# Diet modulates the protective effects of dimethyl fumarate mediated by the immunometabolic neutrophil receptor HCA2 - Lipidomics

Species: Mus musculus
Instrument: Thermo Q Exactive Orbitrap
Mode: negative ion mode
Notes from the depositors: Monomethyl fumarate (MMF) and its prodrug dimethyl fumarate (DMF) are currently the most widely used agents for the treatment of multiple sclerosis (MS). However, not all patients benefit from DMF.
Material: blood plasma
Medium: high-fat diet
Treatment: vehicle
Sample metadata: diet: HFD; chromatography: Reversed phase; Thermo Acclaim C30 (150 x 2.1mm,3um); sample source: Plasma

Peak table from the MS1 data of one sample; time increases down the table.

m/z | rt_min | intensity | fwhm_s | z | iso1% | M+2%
327.180 | 2.22 | 6.3e4 | 17 | - | - | -
393.172 | 2.22 | 4.8e4 | 17 | - | - | -
536.300 | 2.25 | 1.6e5 | 22 | 1 | 40 | -
420.242 | 2.25 | 1.1e5 | 10 | - | - | -
446.258 | 2.25 | 5.5e4 | 8 | - | - | -
431.316 | 2.25 | 5.0e4 | 10 | - | - | -
580.287 | 2.29 | 1.7e5 | 10 | - | - | -
630.303 | 2.29 | 1.3e5 | 10 | - | - | -
277.217 | 2.29 | 1.1e5 | 13 | - | - | -
379.156 | 2.29 | 1.0e5 | 10 | - | - | -
761.506 | 2.29 | 9.9e4 | 13 | 1 | 42 | -
271.228 | 2.29 | 6.0e4 | 11 | - | - | -
452.278 | 2.32 | 7.8e5 | 10 | 1 | 24 | -
687.277 | 2.32 | 1.3e5 | 10 | - | - | -
344.004 | 2.32 | 1.3e5 | 40 | - | - | -
479.337 | 2.32 | 6.2e4 | 9 | - | - | -
606.341 | 2.32 | 5.7e4 | 12 | - | - | -
552.288 | 2.32 | 5.0e4 | 10 | - | - | -
353.200 | 2.36 | 7.8e5 | 11 | - | - | -
311.222 | 2.36 | 2.6e5 | 13 | 1 | 18 | -
295.227 | 2.36 | 1.8e5 | 11 | - | - | -
361.163 | 2.36 | 5.2e4 | 14 | - | - | -
429.300 | 2.38 | 5.2e5 | 9 | - | - | -
327.233 | 2.47 | 3.6e5 | 10 | - | - | -
1053.615 | 2.73 | 7.3e5 | 8 | - | - | -
1133.676 | 2.75 | 5.2e5 | 13 | 1 | 58 | -
544.264 | 2.75 | 3.3e5 | 8 | - | - | -
293.175 | 2.80 | 1.8e5 | 11 | - | - | -
492.308 | 2.82 | 5.0e5 | 11 | - | - | -
658.333 | 2.85 | 4.1e5 | 12 | - | - | -
329.248 | 2.90 | 5.3e5 | 12 | - | - | -
1153.659 | 2.90 | 4.9e5 | 15 | - | - | -
1581.005 | 2.90 | 3.6e5 | 10 | - | - | -
1111.688 | 2.94 | 6.9e5 | 20 | - | - | -
597.304 | 2.94 | 6.6e5 | 10 | - | - | -
305.248 | 2.94 | 6.5e5 | 14 | - | - | -
1177.663 | 2.94 | 5.6e5 | 12 | - | - | -
676.304 | 2.94 | 4.7e5 | 14 | - | - | -
1221.647 | 2.94 | 3.3e5 | 15 | - | - | -
1171.633 | 3.05 | 7.8e5 | 17 | - | - | -
